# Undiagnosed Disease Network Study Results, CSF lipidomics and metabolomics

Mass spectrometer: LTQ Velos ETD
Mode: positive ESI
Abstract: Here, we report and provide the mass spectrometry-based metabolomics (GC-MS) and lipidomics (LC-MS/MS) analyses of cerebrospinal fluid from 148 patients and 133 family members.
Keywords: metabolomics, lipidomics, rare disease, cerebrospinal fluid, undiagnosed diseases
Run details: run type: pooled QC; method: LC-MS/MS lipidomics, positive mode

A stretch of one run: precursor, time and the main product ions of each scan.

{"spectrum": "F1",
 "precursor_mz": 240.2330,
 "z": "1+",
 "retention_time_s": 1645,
 "mz_array": [100.1179,141.1016,180.1711,164.1176,223.2188,222.2701,154.1974,123.1671,183.2056,169.1483,198.1685,194.2264,140.1853],
 "intensity_array": [100,37,29,26,24,17,15,12,10,9,6,6,4]}

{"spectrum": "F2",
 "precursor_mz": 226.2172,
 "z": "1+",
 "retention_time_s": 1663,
 "mz_array": [226.2147,100.0811,166.0510,167.1359,86.1090,141.1326,168.1947,208.1630,123.1094,150.1760,209.1512,140.1181,180.2138],
 "intensity_array": [100,22,22,21,19,13,11,5,4,4,2,1,1]}

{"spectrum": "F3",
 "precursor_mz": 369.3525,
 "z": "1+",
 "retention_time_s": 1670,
 "mz_array": [243.2018,233.2034,161.1256,287.2649,259.2611,257.2002,135.1102,203.1940,189.1673,147.1576,273.3431,175.1536,149.1339,215.1494],
 "intensity_array": [100,68,65,60,56,55,55,53,47,47,41,37,34,33]}

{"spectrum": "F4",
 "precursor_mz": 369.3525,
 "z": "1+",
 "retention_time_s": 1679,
 "mz_array": [243.1960,161.1456,233.2289,259.2468,287.2640,257.2146,135.1103,203.1551,189.1636,273.2371,147.1221,175.1507,215.2310,219.2050],
 "intensity_array": [100,78,77,66,66,62,58,56,53,47,44,42,36,35]}

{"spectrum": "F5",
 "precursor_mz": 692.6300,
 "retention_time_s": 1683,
 "mz_array": [370.3269,675.5236,371.4404,674.6297,369.3264,633.3962,505.4909,657.6611,516.3532,634.3862,684.4566,632.1982,617.3645,542.8992],
 "intensity_array": [100,81,59,40,19,11,9,7,6,6,6,5,5,5]}

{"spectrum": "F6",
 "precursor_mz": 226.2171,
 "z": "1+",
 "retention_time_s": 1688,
 "mz_array": [226.2135,100.1282,86.1233,166.1203,167.1487,141.1653,150.0510,208.2432,123.0826,209.2401,136.0421,169.1291,126.1534,185.0828],
 "intensity_array": [100,22,20,19,15,12,4,4,3,3,2,2,1,1]}

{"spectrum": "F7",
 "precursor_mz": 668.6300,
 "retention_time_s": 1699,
 "mz_array": [370.3575,371.3384,369.2573,650.6924,311.3635,651.5826,283.2668,659.7407,608.7828,547.3032,610.4384,594.4857,411.4351,638.6912],
 "intensity_array": [100,70,43,24,20,20,15,12,6,6,5,5,5,4]}

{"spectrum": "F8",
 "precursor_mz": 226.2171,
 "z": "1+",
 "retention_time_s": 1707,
 "mz_array": [226.2152,100.1126,166.1263,167.1990,141.1442,168.1575,208.1096,150.1876,140.1252,184.2202,127.1549,165.1899,126.0781,100.9249],
 "intensity_array": [100,25,23,21,12,7,6,5,2,2,2,2,1,1]}

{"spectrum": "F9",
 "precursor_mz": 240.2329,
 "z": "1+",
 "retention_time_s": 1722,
 "mz_array": [181.1933,100.1249,180.1459,141.1134,223.2218,164.1635,182.2113,222.1508,154.1764,155.1586,183.2050,198.2405,140.1799,152.1887],
 "intensity_array": [100,87,45,24,21,19,15,13,11,9,6,5,4,4]}

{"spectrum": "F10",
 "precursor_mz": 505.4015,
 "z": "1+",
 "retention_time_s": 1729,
 "mz_array": [505.4044,497.0554,487.4653,488.3609,447.1110,445.1311,420.0202,393.2039,496.3207,443.2411,355.2343,431.3068,179.1143,421.1765],
 "intensity_array": [100,44,28,18,12,11,6,5,5,5,4,4,3,3]}

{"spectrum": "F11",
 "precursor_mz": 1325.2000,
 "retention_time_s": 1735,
 "mz_array": [673.6491,1294.5859,1306.9596,674.5592,1295.2413,1283.1782,773.7134,1313.1611,1266.7799,1217.9303,1287.7935,1262.2133,1085.2512,1189.4943],
 "intensity_array": [100,100,99,98,79,56,51,49,49,44,42,41,40,38]}

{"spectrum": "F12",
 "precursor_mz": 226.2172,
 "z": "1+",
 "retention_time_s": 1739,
 "mz_array": [100.1177,86.0995,167.1834,166.1417,141.0896,168.1878,150.1399,209.2561,184.2065,72.0455,127.1118,165.2167,152.1661,155.1214],
 "intensity_array": [100,84,77,52,36,24,22,9,9,8,4,4,4,3]}

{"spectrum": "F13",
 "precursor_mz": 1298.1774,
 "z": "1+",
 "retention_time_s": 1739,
 "mz_array": [1278.9839,458.3945,1279.9666,465.3025,1176.7064,1258.5281,145.0495,1144.2625,885.6940,1144.1041,340.3529,358.7941,182.8471],
 "intensity_array": [100,85,82,73,72,70,64,60,60,59,59,58,54]}

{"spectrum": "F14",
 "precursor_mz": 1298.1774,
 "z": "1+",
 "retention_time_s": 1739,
 "mz_array": [1279.0748,1281.0096,673.6058,1279.9156,1282.3055,1262.8839,1238.9175,1085.4441,1237.3146],
 "intensity_array": [100,30,28,26,21,16,11,9,9]}

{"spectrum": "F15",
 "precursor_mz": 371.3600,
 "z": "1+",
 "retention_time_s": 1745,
 "mz_array": [355.0661,244.2245,259.2173,190.1734,260.2423,204.2514,234.2607,258.2172,289.3022,235.1869,261.2408,230.2326,176.1256,216.1795],
 "intensity_array": [100,82,60,44,43,43,42,42,41,38,35,33,33,32]}

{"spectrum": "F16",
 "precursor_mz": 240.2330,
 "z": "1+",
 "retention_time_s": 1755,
 "mz_array": [181.1883,100.1094,180.1009,141.1409,164.1963,86.1185,182.1690,179.1446,142.1499,72.0916,152.1770,143.1824],
 "intensity_array": [100,81,63,27,19,19,16,7,5,5,4,3]}

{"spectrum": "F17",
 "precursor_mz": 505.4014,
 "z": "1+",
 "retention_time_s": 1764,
 "mz_array": [496.8933,487.3846,447.2336,497.4952,488.4346,445.2722,421.0844,387.2787,355.2393,420.0132,446.2604,469.4351,470.3019,463.2645],
 "intensity_array": [100,98,53,52,49,38,22,18,14,13,13,11,11,10]}

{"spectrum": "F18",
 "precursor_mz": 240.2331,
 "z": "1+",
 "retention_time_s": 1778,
 "mz_array": [181.1426,100.0999,180.1504,164.1019,141.1526,223.1673,222.1741,182.2084,179.1588,198.1829,183.1749,136.1711,194.2005,140.1304],
 "intensity_array": [100,83,49,30,27,20,14,11,10,8,8,5,5,4]}

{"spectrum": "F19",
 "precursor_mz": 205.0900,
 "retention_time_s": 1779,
 "mz_array": [149.0233,187.1479,163.9657,145.1558,163.2097,147.1483,135.1623,161.0625,93.1129,123.0037,187.9770,148.0315,133.0947],
 "intensity_array": [100,36,31,17,10,9,9,9,9,8,5,4,3]}

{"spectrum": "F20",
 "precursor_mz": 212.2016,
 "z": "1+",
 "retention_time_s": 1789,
 "mz_array": [86.1088,141.1445,152.1192,153.1973,154.1694,195.2059,194.1680,170.2043,155.1694,108.1106,169.2044,58.0822,142.1754,166.1314],
 "intensity_array": [100,49,48,29,17,13,12,12,10,7,6,5,5,5]}

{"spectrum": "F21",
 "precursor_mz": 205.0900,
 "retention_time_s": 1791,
 "mz_array": [149.0591,164.0841,187.2360,145.0743,163.1728,101.0907],
 "intensity_array": [100,25,18,11,10,4]}

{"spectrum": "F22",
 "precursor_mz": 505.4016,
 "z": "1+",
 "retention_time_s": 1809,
 "mz_array": [487.3396,496.8463,488.2888,447.1807,445.0329,497.5245,421.0216,461.4976,419.8555,446.0329,469.5309,386.7580,428.3543,343.1460],
 "intensity_array": [100,80,67,48,41,34,25,20,19,19,16,16,15,13]}

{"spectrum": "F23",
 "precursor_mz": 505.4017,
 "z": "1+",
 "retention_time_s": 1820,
 "mz_array": [496.9521,487.3819,447.1455,488.3649,445.0188,445.9482,420.9778,419.9216,470.2808,428.2682,448.3082,423.2358,347.0603,355.0558],
 "intensity_array": [100,51,48,41,40,26,19,15,11,10,10,9,9,8]}

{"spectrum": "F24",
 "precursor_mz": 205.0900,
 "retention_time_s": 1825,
 "mz_array": [149.0152,187.1602,145.1570,164.0350,161.1034,135.1243,122.9641,125.1346,147.0109],
 "intensity_array": [100,37,22,20,6,6,5,4,4]}

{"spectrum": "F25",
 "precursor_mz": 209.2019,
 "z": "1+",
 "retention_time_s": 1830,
 "mz_array": [191.1668,152.1288,149.0674,167.0894,192.2260,124.0665,153.1522,206.2585,166.2000,163.0447,151.1543],
 "intensity_array": [100,85,65,56,53,35,20,15,14,8,7]}

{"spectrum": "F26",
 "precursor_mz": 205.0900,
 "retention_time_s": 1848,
 "mz_array": [149.0181,187.1757,164.0566,177.1619,147.1481,188.0012,145.1685],
 "intensity_array": [100,25,21,10,10,6,5]}

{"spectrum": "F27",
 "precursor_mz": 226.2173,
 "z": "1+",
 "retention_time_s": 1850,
 "mz_array": [166.0764,100.1234,167.1870,86.0949,168.1799,208.0930,150.1681,123.1482,184.1655,209.1253,126.1478,140.1617,136.1202,155.1059],
 "intensity_array": [100,80,64,59,21,17,15,14,10,9,4,4,4,3]}

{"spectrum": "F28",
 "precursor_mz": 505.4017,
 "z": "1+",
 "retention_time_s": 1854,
 "mz_array": [505.3954,497.0682,487.2040,488.2519,447.1415,445.1403,448.2635,421.1291,446.1173,470.1960,428.4515,417.2843,464.9940,253.0432],
 "intensity_array": [100,46,24,19,18,15,8,6,6,5,4,4,4,4]}

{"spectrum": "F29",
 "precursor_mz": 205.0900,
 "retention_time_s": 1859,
 "mz_array": [149.1196,163.9988,187.0954,147.0769,177.1740,161.2068,145.1036,163.0293,123.0870,159.1752,121.0589,119.0940],
 "intensity_array": [100,39,30,17,15,11,10,7,5,4,4,4]}

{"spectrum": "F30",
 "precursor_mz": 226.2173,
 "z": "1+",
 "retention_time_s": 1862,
 "mz_array": [226.2137,166.0891,100.1136,167.1508,86.0947,141.0959,168.1847,150.1378,209.2063,208.1294,123.0567,169.1624,184.2031,165.1053],
 "intensity_array": [100,31,23,20,19,12,7,7,5,4,3,2,2,1]}

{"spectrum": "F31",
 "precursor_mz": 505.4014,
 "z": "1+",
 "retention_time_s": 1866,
 "mz_array": [496.8318,488.3936,487.3518,445.2121,447.2556,421.0553,420.1885,446.2158,469.3522,423.2676,355.0912,415.3653,387.1424,417.3336],
 "intensity_array": [100,64,57,47,32,21,14,14,12,11,10,10,10,9]}

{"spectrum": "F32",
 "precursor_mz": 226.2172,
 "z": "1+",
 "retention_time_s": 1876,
 "mz_array": [166.0920,167.1716,100.0989,141.1713,168.2026,150.1452,208.0510,209.2172,165.1940,169.2063,184.2025,72.0740,127.1284,180.1796],
 "intensity_array": [100,71,67,37,21,18,13,12,6,6,5,5,4,4]}

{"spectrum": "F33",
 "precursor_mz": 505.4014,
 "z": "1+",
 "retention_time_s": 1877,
 "mz_array": [496.9520,487.3198,445.0910,488.3110,447.1783,421.0055,420.0471,497.5626,446.1646,355.0141,428.2543,417.3994,331.1607,327.3541],
 "intensity_array": [100,86,69,64,53,33,31,26,20,18,17,15,12,11]}

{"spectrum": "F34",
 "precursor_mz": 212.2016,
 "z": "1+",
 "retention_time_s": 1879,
 "mz_array": [212.2044,86.1056,100.0851,72.0946,141.1263,152.1188,154.1988,194.1784,123.1455,170.2010,195.1970,127.1675,58.0499,142.1342],
 "intensity_array": [100,47,26,22,22,19,10,6,4,4,4,3,2,2]}

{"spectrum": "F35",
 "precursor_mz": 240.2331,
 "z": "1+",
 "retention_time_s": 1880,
 "mz_array": [181.1590,100.0862,180.0812,164.1551,223.1924,154.1455,86.0521,222.1225,123.1023,183.2018,155.1743,179.1275,136.1528,194.1119],
 "intensity_array": [100,70,60,27,18,17,15,13,8,7,7,6,5,4]}

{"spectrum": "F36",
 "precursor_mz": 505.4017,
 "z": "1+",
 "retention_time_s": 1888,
 "mz_array": [487.3103,496.8206,447.0782,488.3297,445.0586,445.9867,497.4787,421.0348,427.9061,355.1285,448.1298,419.9396,418.3658,411.4362],
 "intensity_array": [100,87,81,70,68,35,27,25,23,22,20,16,14,13]}

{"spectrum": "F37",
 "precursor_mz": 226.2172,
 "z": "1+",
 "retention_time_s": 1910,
 "mz_array": [166.1132,100.0869,167.1320,141.1634,168.1524,150.1719,184.0987,123.0974,169.2175,72.1053,126.1087,185.0899,127.1489],
 "intensity_array": [100,69,59,43,19,14,12,11,9,7,4,4,3]}

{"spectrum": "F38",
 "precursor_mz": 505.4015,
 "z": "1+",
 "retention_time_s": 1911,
 "mz_array": [496.8828,487.4183,488.2852,445.1226,447.2435,420.9979,354.7580,419.9006,446.1732,469.4139,449.1264,424.0362,387.2489,389.2548],
 "intensity_array": [100,56,48,43,32,22,16,16,15,13,12,12,11,10]}

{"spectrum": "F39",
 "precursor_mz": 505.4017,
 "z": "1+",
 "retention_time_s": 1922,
 "mz_array": [487.3237,496.9046,447.1023,488.4010,445.2300,497.5599,445.9844,420.9907,461.7789,437.3089,431.1754,448.1782,464.1879,355.0103],
 "intensity_array": [100,90,82,50,50,43,21,20,16,15,15,14,14,13]}

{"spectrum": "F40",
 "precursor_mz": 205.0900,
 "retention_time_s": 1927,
 "mz_array": [149.0555,163.9639,145.1516,187.1437,177.1650,121.1246,158.9728,147.0542,188.1509,144.1860,135.1028,161.1397,131.1220,146.0975],
 "intensity_array": [100,44,19,16,15,14,12,10,10,9,8,7,4,3]}

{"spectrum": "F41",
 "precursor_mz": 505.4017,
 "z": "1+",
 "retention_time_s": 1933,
 "mz_array": [487.5126,496.7580,488.3956,447.2173,497.4929,421.1179,445.1944,446.2217,355.2350,463.2830,470.2962,448.3827,461.3854,423.0003],
 "intensity_array": [100,69,55,51,50,35,32,24,23,21,19,19,18,18]}

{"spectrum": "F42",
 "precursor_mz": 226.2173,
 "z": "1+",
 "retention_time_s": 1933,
 "mz_array": [166.0829,100.0998,167.1721,86.1011,141.1587,168.1873,208.1799,150.0932,123.0927,184.1529,209.1934],
 "intensity_array": [100,72,65,57,32,23,19,18,14,8,8]}

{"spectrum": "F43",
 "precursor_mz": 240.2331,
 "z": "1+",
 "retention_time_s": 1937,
 "mz_array": [181.1733,100.1227,180.1082,164.1522,223.2061,141.1552,86.1154,222.2160,154.1182,183.1475,168.1854,169.1869,155.1374,194.2313],
 "intensity_array": [100,91,71,28,21,21,18,16,13,7,7,7,7,5]}

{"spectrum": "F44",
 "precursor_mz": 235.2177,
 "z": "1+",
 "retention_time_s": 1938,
 "mz_array": [175.0338,217.2354,118.1101,177.1552,207.1418,164.1509,163.1317,179.1957,123.1163,189.2271,218.2618],
 "intensity_array": [100,86,30,21,14,10,9,8,8,7,6]}

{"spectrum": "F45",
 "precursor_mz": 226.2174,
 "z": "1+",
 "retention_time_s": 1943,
 "mz_array": [226.2143,166.0537,167.1718,100.1082,141.1009,168.1728,150.0542,208.1925,209.1591,140.1036,180.1913,184.9909],
 "intensity_array": [100,32,22,21,12,6,6,3,2,1,1,1]}

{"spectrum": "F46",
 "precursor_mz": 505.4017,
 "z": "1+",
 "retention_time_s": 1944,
 "mz_array": [497.1287,445.1844,487.4999,488.4023,447.2468,421.0186,469.3214,431.1783,486.8268,446.1843,461.2732,463.4061,387.1779,429.3457],
 "intensity_array": [100,46,45,38,37,24,24,19,15,13,12,12,11,11]}

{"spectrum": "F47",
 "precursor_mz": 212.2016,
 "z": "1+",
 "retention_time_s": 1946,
 "mz_array": [86.1164,141.1216,100.1116,152.1407,153.2006,194.1322,154.1600,195.2264,108.0878,155.1489,170.1566,169.1912,114.0424,57.9850],
 "intensity_array": [100,63,60,44,24,16,15,14,11,9,7,5,5,4]}

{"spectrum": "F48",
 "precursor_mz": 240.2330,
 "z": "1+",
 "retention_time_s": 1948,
 "mz_array": [100.1278,181.1467,180.1107,141.1593,223.2357,182.2286,222.1650,154.1357,198.1805,123.1312,155.1680,183.2133,140.1621,194.1670],
 "intensity_array": [100,98,60,31,19,19,19,14,12,9,8,8,7,6]}

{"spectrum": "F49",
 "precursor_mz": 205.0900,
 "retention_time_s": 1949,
 "mz_array": [149.0302,187.2119,164.1708,145.1348,177.1104,146.9700,188.0790,161.1413,144.1330,135.1645,104.9698],
 "intensity_array": [100,38,27,19,11,11,9,9,8,4,4]}

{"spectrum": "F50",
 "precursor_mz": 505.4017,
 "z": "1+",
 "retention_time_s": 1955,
 "mz_array": [496.9326,487.3238,488.3306,447.1653,445.0405,419.8897,469.2241,355.0228,370.9082,420.8972,431.1302,441.2034,277.1679,377.2071],
 "intensity_array": [100,61,54,40,35,14,13,12,11,9,9,8,8,8]}

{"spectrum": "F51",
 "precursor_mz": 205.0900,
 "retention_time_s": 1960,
 "mz_array": [149.0738,187.1032,164.0904,145.1298,158.9442,147.0758,123.0860,177.1260,135.1125,188.1070,182.1244],
 "intensity_array": [100,37,26,18,12,11,11,9,6,5,5]}

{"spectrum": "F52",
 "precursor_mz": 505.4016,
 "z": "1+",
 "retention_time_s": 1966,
 "mz_array": [487.3590,496.8744,488.3057,445.1537,447.2249,497.4763,417.2790,253.1148,421.2156,355.1420,401.2675,446.1122,423.1844,329.3085],
 "intensity_array": [100,99,92,78,40,33,23,18,16,15,15,14,13,13]}

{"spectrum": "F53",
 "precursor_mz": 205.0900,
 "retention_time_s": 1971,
 "mz_array": [149.0824,164.0633,187.2128,145.1204,109.0888,123.0200,159.0523,162.1312,146.9418,161.1371,137.1678,135.1333,188.0415,111.1242],
 "intensity_array": [100,30,30,19,8,8,8,8,7,7,6,6,4,4]}

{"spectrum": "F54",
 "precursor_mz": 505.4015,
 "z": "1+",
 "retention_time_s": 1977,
 "mz_array": [505.3950,496.8494,487.3203,488.3033,447.1938,445.2724,446.1386,421.1252,469.3187,420.1777,497.5085,447.9982,463.7384,431.3123],
 "intensity_array": [100,24,17,15,13,11,11,8,6,6,5,4,4,4]}

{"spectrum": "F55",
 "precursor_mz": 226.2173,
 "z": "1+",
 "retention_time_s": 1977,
 "mz_array": [166.1150,167.1878,141.1649,168.2136,208.2083,150.1354,184.0968,209.2601,72.0760],
 "intensity_array": [100,54,29,18,12,10,7,6,4]}

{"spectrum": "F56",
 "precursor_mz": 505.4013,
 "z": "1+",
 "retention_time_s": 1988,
 "mz_array": [496.9443,487.3930,447.2834,445.2179,488.3623,421.1743,446.2677,420.2113,423.1980,469.3790,387.2798,417.1797,463.2142,399.1181],
 "intensity_array": [100,48,32,26,20,16,15,9,7,7,6,6,5,5]}

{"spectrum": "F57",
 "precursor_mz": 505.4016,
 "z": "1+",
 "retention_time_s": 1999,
 "mz_array": [497.1210,487.3255,488.2523,447.1608,445.1575,417.2513,421.0316,489.3379,431.4239,461.3622,446.2087,419.9406,371.1759,355.3686],
 "intensity_array": [100,55,51,45,28,17,17,15,13,11,11,10,9,8]}

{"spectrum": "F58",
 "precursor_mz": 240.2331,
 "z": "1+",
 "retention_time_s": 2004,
 "mz_array": [181.1801,100.1294,180.2295,141.1279,164.1622,223.1876,222.1758,182.2200,154.1927,198.1660,169.1772,194.1910,142.1815,179.1257],
 "intensity_array": [100,83,49,24,22,20,16,15,14,8,6,6,5,5]}

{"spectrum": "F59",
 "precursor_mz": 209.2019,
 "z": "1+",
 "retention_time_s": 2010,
 "mz_array": [182.2354,152.1469,149.0818,191.1447,124.1480,192.2180,167.0609,206.2468,181.1071,138.1502,151.1408],
 "intensity_array": [100,71,66,66,49,48,28,9,7,7,6]}

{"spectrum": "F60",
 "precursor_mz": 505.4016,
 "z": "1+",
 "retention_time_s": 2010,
 "mz_array": [496.8297,487.2791,445.0971,488.3047,447.2108,497.4426,421.1121,448.2819,431.4288,333.2514,305.2798,311.2258,417.0406,469.3309],
 "intensity_array": [100,71,64,62,38,33,21,19,17,17,15,13,12,12]}
